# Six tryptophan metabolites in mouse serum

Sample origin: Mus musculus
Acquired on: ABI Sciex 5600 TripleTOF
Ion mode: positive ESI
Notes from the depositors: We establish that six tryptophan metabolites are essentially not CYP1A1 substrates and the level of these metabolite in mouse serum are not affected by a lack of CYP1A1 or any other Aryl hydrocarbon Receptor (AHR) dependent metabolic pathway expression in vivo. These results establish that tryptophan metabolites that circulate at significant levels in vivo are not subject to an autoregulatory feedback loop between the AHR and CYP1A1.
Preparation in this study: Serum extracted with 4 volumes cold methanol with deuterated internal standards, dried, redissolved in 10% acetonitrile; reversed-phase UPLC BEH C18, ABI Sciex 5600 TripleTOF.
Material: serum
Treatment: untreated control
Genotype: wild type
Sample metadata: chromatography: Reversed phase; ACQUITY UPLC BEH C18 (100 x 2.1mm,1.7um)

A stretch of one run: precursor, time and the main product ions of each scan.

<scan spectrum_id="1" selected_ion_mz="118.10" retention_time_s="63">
<mz>58.065 59.073</mz>
<abundance>1000 267</abundance>
</scan>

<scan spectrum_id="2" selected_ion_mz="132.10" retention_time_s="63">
<mz>56.051 68.045 68.050 86.059</mz>
<abundance>266 293 1000 604</abundance>
</scan>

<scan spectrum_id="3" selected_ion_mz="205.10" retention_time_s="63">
<mz>142.056</mz>
<abundance>1000</abundance>
</scan>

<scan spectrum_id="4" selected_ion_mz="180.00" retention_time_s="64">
<mz>120.002</mz>
<abundance>1000</abundance>
</scan>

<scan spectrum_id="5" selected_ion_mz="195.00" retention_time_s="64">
<mz>195.112</mz>
<abundance>1000</abundance>
</scan>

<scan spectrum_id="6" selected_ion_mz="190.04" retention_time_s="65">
<mz>70.064</mz>
<abundance>1000</abundance>
</scan>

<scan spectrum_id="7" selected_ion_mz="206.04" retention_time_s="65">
<mz>60.055</mz>
<abundance>1000</abundance>
</scan>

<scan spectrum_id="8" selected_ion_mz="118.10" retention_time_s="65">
<mz>58.065 59.073</mz>
<abundance>1000 278</abundance>
</scan>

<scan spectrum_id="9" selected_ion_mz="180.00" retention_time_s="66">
<mz>180.082</mz>
<abundance>1000</abundance>
</scan>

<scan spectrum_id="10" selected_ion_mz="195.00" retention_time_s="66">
<mz>58.062 59.071 60.079 118.087 119.090 120.089 120.098 194.999</mz>
<abundance>301 505 306 1000 574 792 432 184</abundance>
</scan>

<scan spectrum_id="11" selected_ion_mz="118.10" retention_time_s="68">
<mz>58.065 59.073</mz>
<abundance>1000 280</abundance>
</scan>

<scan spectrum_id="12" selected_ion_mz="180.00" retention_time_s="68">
<mz>138.001</mz>
<abundance>1000</abundance>
</scan>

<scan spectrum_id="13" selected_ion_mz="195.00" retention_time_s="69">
<mz>81.038 85.028 93.069</mz>
<abundance>1000 512 134</abundance>
</scan>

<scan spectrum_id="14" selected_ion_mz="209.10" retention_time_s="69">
<mz>209.185</mz>
<abundance>1000</abundance>
</scan>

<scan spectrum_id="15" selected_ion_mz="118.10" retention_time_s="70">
<mz>58.065 59.072</mz>
<abundance>1000 274</abundance>
</scan>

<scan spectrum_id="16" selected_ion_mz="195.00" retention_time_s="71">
<mz>195.079</mz>
<abundance>1000</abundance>
</scan>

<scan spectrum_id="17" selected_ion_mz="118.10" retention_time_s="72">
<mz>58.065 59.072</mz>
<abundance>1000 246</abundance>
</scan>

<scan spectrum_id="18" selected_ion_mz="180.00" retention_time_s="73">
<mz>69.033</mz>
<abundance>1000</abundance>
</scan>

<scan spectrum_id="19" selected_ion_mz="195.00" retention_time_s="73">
<mz>119.006 163.080</mz>
<abundance>569 1000</abundance>
</scan>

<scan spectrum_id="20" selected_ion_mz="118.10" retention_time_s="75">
<mz>58.065 59.072</mz>
<abundance>1000 244</abundance>
</scan>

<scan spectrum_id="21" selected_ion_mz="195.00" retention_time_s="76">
<mz>62.981 119.008 177.011 194.999</mz>
<abundance>398 820 1000 875</abundance>
</scan>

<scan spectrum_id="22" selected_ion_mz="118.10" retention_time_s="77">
<mz>58.064 59.072 71.930 72.080 72.940</mz>
<abundance>1000 337 30 52 33</abundance>
</scan>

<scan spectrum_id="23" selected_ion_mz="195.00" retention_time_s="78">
<mz>119.003 178.016 195.000</mz>
<abundance>266 130 1000</abundance>
</scan>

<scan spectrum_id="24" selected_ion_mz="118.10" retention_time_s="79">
<mz>55.933 58.065 59.072 72.938</mz>
<abundance>33 1000 280 77</abundance>
</scan>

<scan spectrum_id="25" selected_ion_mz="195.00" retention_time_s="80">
<mz>91.054 135.041 149.127 163.087 177.011 177.098 194.996</mz>
<abundance>205 333 175 91 95 191 1000</abundance>
</scan>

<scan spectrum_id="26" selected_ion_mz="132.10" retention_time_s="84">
<mz>55.054 56.049 58.064 58.072 68.047 69.067 84.040 84.081 85.080 86.058 86.084 86.093 90.051 114.070</mz>
<abundance>40 364 247 41 312 45 99 1000 224 250 200 401 541 231</abundance>
</scan>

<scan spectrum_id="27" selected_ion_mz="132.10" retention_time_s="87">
<mz>55.931 55.937 56.048 58.052 62.926 68.049 72.937 84.041 84.079 85.044 86.028 86.059 86.066 86.095 87.058 90.052 90.903</mz>
<abundance>66 73 88 75 62 89 291 36 126 36 55 75 36 73 73 528 1000</abundance>
</scan>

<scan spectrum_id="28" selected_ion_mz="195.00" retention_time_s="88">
<mz>79.020 79.953 109.909</mz>
<abundance>283 568 1000</abundance>
</scan>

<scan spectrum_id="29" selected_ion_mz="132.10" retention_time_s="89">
<mz>55.934 58.062 68.050 72.043 72.934 86.062 90.054 90.903 113.965 132.100</mz>
<abundance>113 53 68 76 231 70 414 1000 133 48</abundance>
</scan>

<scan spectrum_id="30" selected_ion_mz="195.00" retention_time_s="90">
<mz>95.004 130.043 136.024 153.913 180.914</mz>
<abundance>262 306 313 1000 361</abundance>
</scan>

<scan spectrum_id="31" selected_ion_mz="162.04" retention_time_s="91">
<mz>55.047 55.936 56.048 56.969 58.063 60.080 70.064 72.936 73.028 73.939 85.028 85.035 89.941 98.059 98.973 99.961 102.092 103.039 115.954 116.072 120.063 133.967 144.069</mz>
<abundance>73 91 37 55 210 162 313 393 1000 63 309 90 70 74 97 73 251 555 145 494 80 113 117</abundance>
</scan>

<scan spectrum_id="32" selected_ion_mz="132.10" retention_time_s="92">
<mz>55.933 56.965 62.927 66.984 68.049 70.941 72.935 86.061 87.945 89.942 90.054 90.903 110.977 113.960</mz>
<abundance>131 88 49 62 96 62 203 51 69 47 230 1000 39 52</abundance>
</scan>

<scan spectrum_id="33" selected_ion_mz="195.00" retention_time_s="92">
<mz>77.039 135.000 136.030</mz>
<abundance>376 996 1000</abundance>
</scan>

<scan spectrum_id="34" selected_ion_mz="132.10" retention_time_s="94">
<mz>55.933 56.964 62.928 68.048 72.936 86.060 87.077 90.052 90.058 90.903 110.972 118.921</mz>
<abundance>76 129 60 33 181 75 37 43 48 1000 85 33</abundance>
</scan>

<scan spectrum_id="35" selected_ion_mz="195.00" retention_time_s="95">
<mz>77.033 134.998 152.904</mz>
<abundance>101 1000 142</abundance>
</scan>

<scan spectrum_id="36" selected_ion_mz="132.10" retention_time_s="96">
<mz>55.018 55.933 56.964 57.043 62.927 66.987 68.044 71.929 72.936 90.056 90.904 110.975 113.958 128.989</mz>
<abundance>30 122 176 102 43 78 67 46 251 286 1000 143 43 108</abundance>
</scan>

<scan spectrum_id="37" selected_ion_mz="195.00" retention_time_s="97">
<mz>82.020 136.022</mz>
<abundance>150 1000</abundance>
</scan>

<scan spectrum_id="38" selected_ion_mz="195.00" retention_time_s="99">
<mz>73.026 82.010 90.901 135.901 136.026</mz>
<abundance>550 583 613 1000 250</abundance>
</scan>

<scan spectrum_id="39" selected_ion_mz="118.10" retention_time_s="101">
<mz>55.053 55.932 56.048 57.056 58.064 59.072 65.037 71.929 72.080 72.938 74.058 86.095 91.055</mz>
<abundance>438 71 80 98 1000 269 43 129 415 178 46 159 84</abundance>
</scan>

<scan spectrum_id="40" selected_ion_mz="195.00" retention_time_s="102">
<mz>73.032 77.036 82.013 85.016 105.003 108.054 134.894 135.043 163.065 177.101</mz>
<abundance>566 388 1000 814 906 344 513 770 282 588</abundance>
</scan>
